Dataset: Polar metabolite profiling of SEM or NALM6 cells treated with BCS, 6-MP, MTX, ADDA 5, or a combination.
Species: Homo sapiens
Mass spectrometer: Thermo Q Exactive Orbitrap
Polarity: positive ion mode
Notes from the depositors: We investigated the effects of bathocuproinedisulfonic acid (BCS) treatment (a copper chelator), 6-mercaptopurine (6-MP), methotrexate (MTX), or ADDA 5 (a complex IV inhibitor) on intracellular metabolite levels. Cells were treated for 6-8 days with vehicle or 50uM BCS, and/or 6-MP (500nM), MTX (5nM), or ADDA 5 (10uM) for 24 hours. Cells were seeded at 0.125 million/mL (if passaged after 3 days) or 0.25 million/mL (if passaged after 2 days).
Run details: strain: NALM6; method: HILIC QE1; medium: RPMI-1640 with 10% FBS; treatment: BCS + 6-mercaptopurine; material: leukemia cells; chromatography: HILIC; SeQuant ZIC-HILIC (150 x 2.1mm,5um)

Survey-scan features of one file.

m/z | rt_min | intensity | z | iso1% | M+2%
455.086 | 6.13 | 2.5e5 | - | - | -
399.102 | 6.13 | 2.4e5 | - | - | -
296.085 | 6.13 | 2.0e5 | - | - | -
155.034 | 6.13 | 1.7e5 | - | - | -
162.055 | 6.13 | 1.6e5 | - | - | -
393.038 | 6.16 | 6.2e5 | - | - | -
119.049 | 6.16 | 4.5e5 | - | - | -
161.092 | 6.16 | 2.9e5 | - | - | -
561.100 | 6.16 | 2.4e5 | - | - | -
234.077 | 6.16 | 2.3e5 | - | - | -
142.095 | 6.16 | 2.1e5 | - | - | -
111.066 | 6.19 | 9.2e5 | - | - | -
72.068 | 6.19 | 7.6e5 | - | - | -
112.050 | 6.19 | 5.6e5 | - | - | -
149.082 | 6.19 | 3.0e5 | - | - | -
171.040 | 6.21 | 3.3e5 | - | - | -
305.069 | 6.21 | 3.3e5 | - | - | -
339.082 | 6.21 | 2.3e5 | - | - | -
194.044 | 6.21 | 1.5e5 | - | - | -
174.076 | 6.24 | 9.3e5 | - | - | -
285.058 | 6.24 | 8.1e5 | - | - | -
175.071 | 6.24 | 8.0e5 | - | - | -
115.039 | 6.24 | 7.9e5 | - | - | -
190.071 | 6.24 | 7.5e5 | - | - | -
188.101 | 6.24 | 7.5e5 | - | - | -
123.044 | 6.24 | 6.9e5 | - | - | -
176.091 | 6.24 | 5.6e5 | - | - | -
130.067 | 6.24 | 5.4e5 | - | - | -
525.146 | 6.24 | 5.1e5 | - | - | -
121.076 | 6.24 | 5.1e5 | - | - | -
185.111 | 6.24 | 4.9e5 | - | - | -
168.065 | 6.24 | 4.9e5 | - | - | -
321.129 | 6.24 | 4.8e5 | - | - | -
147.044 | 6.24 | 4.6e5 | - | - | -
261.060 | 6.24 | 4.5e5 | - | - | -
197.044 | 6.24 | 4.1e5 | - | - | -
227.055 | 6.24 | 3.7e5 | - | - | -
156.074 | 6.24 | 3.7e5 | - | - | -
127.076 | 6.24 | 3.3e5 | - | - | -
285.071 | 6.24 | 3.3e5 | - | - | -
327.103 | 6.24 | 3.1e5 | - | - | -
318.118 | 6.24 | 2.9e5 | - | - | -
286.055 | 6.24 | 2.9e5 | - | - | -
246.097 | 6.24 | 2.8e5 | - | - | -
188.055 | 6.24 | 2.4e5 | - | - | -
276.107 | 6.24 | 2.4e5 | - | - | -
255.108 | 6.24 | 2.4e5 | - | - | -
304.102 | 6.24 | 2.4e5 | - | - | -
208.103 | 6.24 | 2.3e5 | - | - | -
279.071 | 6.24 | 2.3e5 | - | - | -
146.980 | 6.24 | 2.2e5 | - | - | -
200.103 | 6.24 | 2.1e5 | - | - | -
352.113 | 6.24 | 1.6e5 | - | - | -
448.119 | 6.27 | 2.9e5 | - | - | -
572.117 | 6.27 | 2.3e5 | - | - | -
159.112 | 6.27 | 2.2e5 | - | - | -
119.085 | 6.29 | 2.4e5 | - | - | -
292.113 | 6.32 | 7.2e5 | - | - | -
198.076 | 6.32 | 6.7e5 | - | - | -
148.087 | 6.32 | 4.6e5 | - | - | -
196.108 | 6.32 | 3.9e5 | - | - | -
225.086 | 6.32 | 3.9e5 | - | - | -
85.076 | 6.32 | 3.5e5 | - | - | -
722.509 | 6.32 | 3.4e5 | - | - | -
194.092 | 6.32 | 3.2e5 | - | - | -
155.092 | 6.32 | 3.1e5 | - | - | -
103.086 | 6.32 | 3.0e5 | - | - | -
122.071 | 6.32 | 2.8e5 | - | - | -
413.064 | 6.32 | 2.8e5 | - | - | -
367.017 | 6.32 | 2.7e5 | - | - | -
118.065 | 6.32 | 2.3e5 | - | - | -
137.081 | 6.32 | 2.2e5 | - | - | -
308.087 | 6.32 | 2.2e5 | - | - | -
124.096 | 6.32 | 2.2e5 | - | - | -
303.118 | 6.32 | 2.1e5 | - | - | -
537.191 | 6.32 | 1.9e5 | - | - | -
112.075 | 6.32 | 1.8e5 | - | - | -
119.081 | 6.32 | 1.5e5 | - | - | -
153.066 | 6.35 | 9.6e5 | - | - | -
228.195 | 6.35 | 9.2e5 | - | - | -
313.102 | 6.35 | 7.6e5 | - | - | -
171.112 | 6.35 | 7.3e5 | - | - | -
226.180 | 6.35 | 6.8e5 | - | - | -
202.118 | 6.35 | 6.5e5 | - | - | -
376.134 | 6.35 | 6.4e5 | - | - | -
788.615 | 6.35 | 6.3e5 | 1 | 50 | -
173.092 | 6.35 | 6.1e5 | - | - | -
786.600 | 6.35 | 5.2e5 | 1 | 67 | -
236.014 | 6.35 | 5.0e5 | - | - | -
312.114 | 6.35 | 4.9e5 | - | - | -
221.113 | 6.35 | 4.7e5 | - | - | -
291.118 | 6.35 | 4.6e5 | - | - | -
333.129 | 6.35 | 4.4e5 | - | - | -
397.069 | 6.35 | 4.3e5 | - | - | -
144.982 | 6.35 | 4.3e5 | - | - | -
195.122 | 6.35 | 4.1e5 | - | - | -
455.072 | 6.35 | 4.0e5 | - | - | -
358.367 | 6.35 | 3.7e5 | - | - | -
290.086 | 6.35 | 3.5e5 | - | - | -
160.060 | 6.35 | 3.5e5 | - | - | -
179.081 | 6.35 | 3.4e5 | - | - | -
810.599 | 6.35 | 3.4e5 | - | - | -
223.071 | 6.35 | 3.3e5 | - | - | -
215.102 | 6.35 | 3.3e5 | - | - | -
406.097 | 6.35 | 3.1e5 | - | - | -
114.091 | 6.35 | 2.9e5 | - | - | -
444.124 | 6.35 | 2.9e5 | - | - | -
154.043 | 6.35 | 2.8e5 | - | - | -
273.107 | 6.35 | 2.8e5 | - | - | -
417.075 | 6.35 | 2.6e5 | - | - | -
429.107 | 6.35 | 2.6e5 | - | - | -
233.113 | 6.35 | 2.5e5 | - | - | -
268.129 | 6.35 | 2.4e5 | - | - | -
322.103 | 6.35 | 2.3e5 | - | - | -
746.603 | 6.35 | 2.2e5 | - | - | -
307.065 | 6.35 | 2.2e5 | - | - | -
267.083 | 6.35 | 2.2e5 | - | - | -
283.078 | 6.35 | 2.1e5 | - | - | -
289.055 | 6.35 | 2.1e5 | - | - | -
225.071 | 6.35 | 2.0e5 | - | - | -
272.076 | 6.35 | 1.9e5 | - | - | -
219.056 | 6.35 | 1.8e5 | - | - | -
192.077 | 6.35 | 1.8e5 | - | - | -
297.108 | 6.35 | 1.8e5 | - | - | -
164.082 | 6.35 | 1.8e5 | - | - | -
245.113 | 6.35 | 1.3e5 | - | - | -
149.026 | 6.37 | 9.0e5 | - | - | -
208.045 | 6.37 | 8.7e5 | - | - | -
252.107 | 6.37 | 7.3e5 | - | - | -
190.034 | 6.37 | 7.2e5 | - | - | -
75.055 | 6.37 | 5.9e5 | - | - | -
315.118 | 6.37 | 4.6e5 | - | - | -
348.092 | 6.37 | 4.1e5 | - | - | -
346.087 | 6.37 | 3.6e5 | - | - | -
126.055 | 6.37 | 3.5e5 | - | - | -
344.058 | 6.37 | 2.4e5 | - | - | -
152.034 | 6.37 | 2.2e5 | - | - | -
362.156 | 6.37 | 2.1e5 | - | - | -
139.086 | 6.37 | 2.1e5 | - | - | -
308.097 | 6.37 | 2.1e5 | - | - | -
338.156 | 6.37 | 2.0e5 | - | - | -
288.082 | 6.37 | 2.0e5 | - | - | -
244.092 | 6.37 | 1.9e5 | - | - | -
307.113 | 6.37 | 1.6e5 | - | - | -
117.102 | 6.37 | 1.6e5 | - | - | -
124.039 | 6.37 | 1.5e5 | - | - | -
150.127 | 6.40 | 1.4e5 | - | - | -
256.045 | 6.43 | 6.6e5 | - | - | -
417.113 | 6.43 | 3.7e5 | - | - | -
279.118 | 6.43 | 2.6e5 | - | - | -
378.169 | 6.43 | 1.4e5 | - | - | -
315.081 | 6.48 | 5.4e5 | - | - | -
322.113 | 6.48 | 2.3e5 | - | - | -
251.185 | 6.48 | 1.7e5 | - | - | -
136.112 | 6.48 | 1.4e5 | - | - | -
379.087 | 6.51 | 3.4e5 | - | - | -
410.373 | 6.51 | 1.7e5 | - | - | -
243.047 | 6.51 | 1.6e5 | - | - | -
332.075 | 6.53 | 2.9e5 | - | - | -
185.064 | 6.53 | 1.6e5 | - | - | -
179.063 | 6.53 | 1.5e5 | - | - | -
266.086 | 6.56 | 9.0e5 | - | - | -
149.034 | 6.56 | 4.4e5 | - | - | -
204.063 | 6.56 | 3.5e5 | - | - | -
216.050 | 6.56 | 3.1e5 | - | - | -
173.021 | 6.56 | 2.8e5 | - | - | -
186.039 | 6.56 | 2.4e5 | - | - | -
199.107 | 6.56 | 2.3e5 | - | - | -
240.050 | 6.56 | 2.2e5 | - | - | -
279.058 | 6.56 | 2.0e5 | - | - | -
379.134 | 6.56 | 2.0e5 | - | - | -
428.384 | 6.56 | 1.9e5 | - | - | -
164.082 | 6.56 | 1.5e5 | - | - | -
255.097 | 6.56 | 1.4e5 | - | - | -
269.039 | 6.61 | 9.2e5 | - | - | -
242.065 | 6.61 | 3.4e5 | - | - | -
209.059 | 6.61 | 2.5e5 | - | - | -
178.108 | 6.61 | 2.3e5 | - | - | -
762.592 | 6.61 | 2.3e5 | - | - | -
344.097 | 6.61 | 2.3e5 | - | - | -
264.107 | 6.61 | 1.8e5 | - | - | -
294.081 | 6.64 | 9.1e5 | - | - | -
144.065 | 6.64 | 7.8e5 | - | - | -
139.074 | 6.64 | 7.6e5 | - | - | -
123.055 | 6.64 | 7.1e5 | - | - | -
380.167 | 6.64 | 6.4e5 | - | - | -
124.093 | 6.64 | 6.3e5 | - | - | -
404.130 | 6.64 | 5.4e5 | - | - | -
82.052 | 6.64 | 5.0e5 | - | - | -
138.038 | 6.64 | 4.9e5 | - | - | -
138.055 | 6.64 | 4.4e5 | - | - | -
99.055 | 6.64 | 4.2e5 | - | - | -
156.076 | 6.64 | 4.1e5 | - | - | -
395.054 | 6.64 | 4.0e5 | - | - | -
396.198 | 6.64 | 3.9e5 | - | - | -
244.190 | 6.64 | 3.8e5 | - | - | -
297.134 | 6.64 | 3.7e5 | - | - | -
368.108 | 6.64 | 3.6e5 | - | - | -
332.060 | 6.64 | 3.3e5 | - | - | -
305.001 | 6.64 | 3.2e5 | - | - | -
304.113 | 6.64 | 3.2e5 | - | - | -
318.092 | 6.64 | 3.2e5 | - | - | -
334.113 | 6.64 | 2.8e5 | - | - | -
279.159 | 6.64 | 2.7e5 | - | - | -
353.043 | 6.64 | 2.7e5 | - | - | -
149.082 | 6.64 | 2.6e5 | - | - | -
426.096 | 6.64 | 2.6e5 | - | - | -
279.090 | 6.64 | 2.6e5 | - | - | -
163.071 | 6.64 | 2.6e5 | - | - | -
124.096 | 6.64 | 2.4e5 | - | - | -
503.230 | 6.64 | 2.3e5 | - | - | -
110.023 | 6.64 | 2.2e5 | - | - | -
128.070 | 6.64 | 2.0e5 | - | - | -
388.134 | 6.64 | 1.9e5 | - | - | -
140.070 | 6.64 | 1.9e5 | - | - | -
255.108 | 6.64 | 1.9e5 | - | - | -
403.118 | 6.64 | 1.9e5 | - | - | -
438.059 | 6.64 | 1.9e5 | - | - | -
337.113 | 6.64 | 1.8e5 | - | - | -
250.118 | 6.64 | 1.8e5 | - | - | -
190.049 | 6.64 | 1.8e5 | - | - | -
112.087 | 6.64 | 1.7e5 | - | - | -
154.061 | 6.64 | 1.5e5 | - | - | -
150.066 | 6.67 | 7.8e5 | - | - | -
72.068 | 6.67 | 6.2e5 | - | - | -
179.092 | 6.67 | 4.7e5 | - | - | -
124.090 | 6.69 | 9.4e5 | - | - | -
136.021 | 6.69 | 1.4e5 | - | - | -
260.076 | 6.72 | 8.6e5 | - | - | -
193.053 | 6.72 | 8.1e5 | - | - | -
463.119 | 6.72 | 7.8e5 | - | - | -
295.113 | 6.72 | 4.8e5 | - | - | -
213.015 | 6.72 | 4.6e5 | - | - | -
146.044 | 6.72 | 4.2e5 | - | - | -
89.034 | 6.72 | 4.1e5 | - | - | -
129.066 | 6.72 | 4.0e5 | - | - | -
320.097 | 6.72 | 3.5e5 | - | - | -
164.994 | 6.72 | 3.4e5 | - | - | -
236.076 | 6.72 | 3.2e5 | - | - | -
297.069 | 6.72 | 3.0e5 | - | - | -
218.065 | 6.72 | 2.4e5 | - | - | -
330.129 | 6.72 | 2.3e5 | - | - | -
220.100 | 6.72 | 2.2e5 | - | - | -
301.048 | 6.72 | 2.2e5 | - | - | -
124.039 | 6.72 | 2.1e5 | - | - | -
300.069 | 6.72 | 2.0e5 | - | - | -
303.049 | 6.72 | 2.0e5 | - | - | -
431.112 | 6.72 | 1.7e5 | - | - | -
548.228 | 6.72 | 1.5e5 | - | - | -
332.097 | 6.72 | 1.3e5 | - | - | -
197.044 | 6.72 | 1.3e5 | - | - | -
221.055 | 6.72 | 1.3e5 | - | - | -
166.108 | 6.75 | 2.3e5 | - | - | -
326.088 | 6.78 | 3.8e5 | - | - | -
269.076 | 6.78 | 3.6e5 | - | - | -
298.093 | 6.78 | 3.4e5 | - | - | -
372.139 | 6.78 | 2.5e5 | - | - | -
406.070 | 6.78 | 2.4e5 | - | - | -
381.171 | 6.78 | 1.7e5 | - | - | -
150.055 | 6.78 | 1.6e5 | - | - | -
352.320 | 6.78 | 1.5e5 | - | - | -
370.124 | 6.78 | 1.5e5 | - | - | -
419.129 | 6.78 | 1.3e5 | - | - | -
410.082 | 6.80 | 8.0e5 | - | - | -
122.081 | 6.80 | 7.5e5 | - | - | -
264.071 | 6.80 | 6.0e5 | - | - | -
241.081 | 6.80 | 5.8e5 | - | - | -
235.092 | 6.80 | 5.3e5 | - | - | -
374.118 | 6.80 | 4.7e5 | - | - | -
104.070 | 6.80 | 4.3e5 | - | - | -
292.066 | 6.80 | 3.7e5 | - | - | -
349.087 | 6.80 | 3.1e5 | - | - | -
378.103 | 6.80 | 2.6e5 | - | - | -
146.081 | 6.80 | 2.4e5 | - | - | -
305.133 | 6.80 | 2.4e5 | - | - | -
513.146 | 6.80 | 2.4e5 | - | - | -
249.079 | 6.80 | 2.1e5 | - | - | -
209.003 | 6.80 | 2.1e5 | - | - | -
180.086 | 6.80 | 1.9e5 | - | - | -
402.114 | 6.80 | 1.7e5 | - | - | -
680.479 | 6.80 | 1.4e5 | - | - | -
345.092 | 6.80 | 1.2e5 | - | - | -
381.053 | 6.83 | 5.2e5 | - | - | -
248.124 | 6.83 | 4.1e5 | - | - | -
261.071 | 6.83 | 3.8e5 | - | - | -
181.060 | 6.83 | 2.4e5 | - | - | -
229.199 | 6.83 | 1.3e5 | - | - | -
273.071 | 6.86 | 6.1e5 | - | - | -
306.129 | 6.86 | 4.8e5 | - | - | -
345.103 | 6.86 | 3.8e5 | - | - | -
195.037 | 6.86 | 2.6e5 | - | - | -
407.021 | 6.86 | 2.2e5 | - | - | -
190.050 | 6.86 | 1.6e5 | - | - | -
335.108 | 6.86 | 1.5e5 | - | - | -
330.081 | 6.86 | 1.1e5 | - | - | -
271.092 | 6.88 | 9.2e5 | 1 | 16 | -
312.082 | 6.88 | 1.6e5 | - | - | -
251.185 | 6.88 | 1.5e5 | - | - | -
314.097 | 6.91 | 7.0e5 | - | - | -
228.061 | 6.91 | 6.1e5 | - | - | -
265.103 | 6.91 | 4.6e5 | - | - | -
237.108 | 6.91 | 3.6e5 | - | - | -
212.055 | 6.91 | 3.0e5 | - | - | -
332.108 | 6.91 | 2.4e5 | - | - | -
223.092 | 6.91 | 1.5e5 | - | - | -
178.122 | 6.94 | 1.1e5 | - | - | -
88.112 | 6.96 | 4.2e5 | - | - | -
349.076 | 6.99 | 6.7e5 | - | - | -
280.102 | 6.99 | 4.2e5 | - | - | -
274.092 | 6.99 | 4.1e5 | - | - | -
357.140 | 6.99 | 3.7e5 | - | - | -
262.103 | 6.99 | 2.8e5 | - | - | -
288.071 | 6.99 | 2.7e5 | - | - | -
428.075 | 6.99 | 2.6e5 | - | - | -
371.058 | 6.99 | 2.3e5 | - | - | -
118.050 | 6.99 | 2.3e5 | - | - | -
381.038 | 6.99 | 1.9e5 | - | - | -
282.117 | 6.99 | 1.6e5 | - | - | -
270.108 | 6.99 | 1.5e5 | - | - | -
366.103 | 6.99 | 1.4e5 | - | - | -
327.081 | 6.99 | 1.3e5 | - | - | -
239.148 | 6.99 | 1.3e5 | - | - | -
112.075 | 6.99 | 1.3e5 | - | - | -
273.090 | 6.99 | 1.2e5 | - | - | -
410.374 | 6.99 | 1.1e5 | - | - | -
385.135 | 7.02 | 5.1e5 | - | - | -
318.081 | 7.02 | 3.7e5 | - | - | -
76.039 | 7.02 | 2.5e5 | - | - | -
254.077 | 7.02 | 2.5e5 | - | - | -
380.118 | 7.02 | 2.2e5 | - | - | -
298.053 | 7.02 | 1.7e5 | - | - | -
235.100 | 7.02 | 1.3e5 | - | - | -
352.087 | 7.02 | 1.2e5 | - | - | -
366.132 | 7.04 | 8.4e5 | 1 | 17 | -
205.068 | 7.04 | 7.4e5 | - | - | -
224.066 | 7.04 | 6.9e5 | - | - | -
319.124 | 7.04 | 6.2e5 | - | - | -
263.087 | 7.04 | 5.6e5 | - | - | -
243.061 | 7.04 | 3.1e5 | - | - | -
294.069 | 7.04 | 3.0e5 | - | - | -
313.150 | 7.04 | 2.9e5 | - | - | -
333.092 | 7.04 | 2.5e5 | - | - | -
338.043 | 7.04 | 1.7e5 | - | - | -
389.118 | 7.04 | 1.7e5 | - | - | -
176.055 | 7.04 | 1.6e5 | - | - | -
401.214 | 7.04 | 1.5e5 | - | - | -
314.085 | 7.04 | 1.3e5 | - | - | -
147.091 | 7.04 | 1.2e5 | - | - | -
72.068 | 7.07 | 4.2e5 | - | - | -
349.123 | 7.07 | 3.7e5 | - | - | -
373.124 | 7.07 | 3.3e5 | - | - | -
124.124 | 7.07 | 2.8e5 | - | - | -
418.145 | 7.07 | 2.7e5 | - | - | -
206.056 | 7.07 | 2.3e5 | - | - | -
348.140 | 7.07 | 2.2e5 | - | - | -
346.124 | 7.07 | 2.1e5 | - | - | -
431.093 | 7.07 | 2.0e5 | - | - | -
188.091 | 7.07 | 1.9e5 | - | - | -
227.102 | 7.07 | 1.9e5 | - | - | -
488.151 | 7.07 | 1.9e5 | - | - | -
219.056 | 7.07 | 1.9e5 | - | - | -
352.123 | 7.07 | 1.8e5 | - | - | -
182.044 | 7.07 | 1.7e5 | - | - | -
407.129 | 7.07 | 1.5e5 | - | - | -
253.081 | 7.07 | 1.3e5 | - | - | -
286.055 | 7.07 | 1.3e5 | - | - | -
209.076 | 7.07 | 1.2e5 | - | - | -
334.075 | 7.07 | 1.1e5 | - | - | -
194.066 | 7.10 | 9.5e5 | - | - | -
206.102 | 7.10 | 9.1e5 | - | - | -
208.081 | 7.10 | 8.9e5 | - | - | -
277.102 | 7.10 | 7.9e5 | - | - | -
392.118 | 7.10 | 7.1e5 | - | - | -
124.093 | 7.10 | 4.6e5 | - | - | -
391.134 | 7.10 | 3.4e5 | - | - | -
214.032 | 7.10 | 3.3e5 | - | - | -
232.042 | 7.10 | 3.2e5 | - | - | -
158.044 | 7.10 | 3.1e5 | - | - | -
344.108 | 7.10 | 3.1e5 | - | - | -
163.097 | 7.10 | 2.4e5 | - | - | -
390.113 | 7.10 | 2.3e5 | - | - | -
360.092 | 7.10 | 1.9e5 | - | - | -
174.087 | 7.10 | 1.7e5 | - | - | -
290.098 | 7.10 | 1.7e5 | - | - | -
246.108 | 7.10 | 1.6e5 | - | - | -
332.095 | 7.12 | 2.9e5 | - | - | -
124.090 | 7.15 | 7.9e5 | - | - | -
188.055 | 7.15 | 2.8e5 | - | - | -
343.161 | 7.18 | 1.8e5 | - | - | -
124.094 | 7.20 | 2.8e5 | - | - | -
332.145 | 7.23 | 3.2e5 | - | - | -
432.124 | 7.23 | 2.5e5 | - | - | -
216.097 | 7.23 | 1.9e5 | - | - | -
228.049 | 7.23 | 1.7e5 | - | - | -
423.124 | 7.23 | 1.4e5 | - | - | -
170.081 | 7.23 | 1.4e5 | - | - | -
136.112 | 7.23 | 1.2e5 | - | - | -
456.070 | 7.26 | 3.9e5 | - | - | -
340.077 | 7.26 | 2.1e5 | - | - | -
337.030 | 7.26 | 1.6e5 | - | - | -
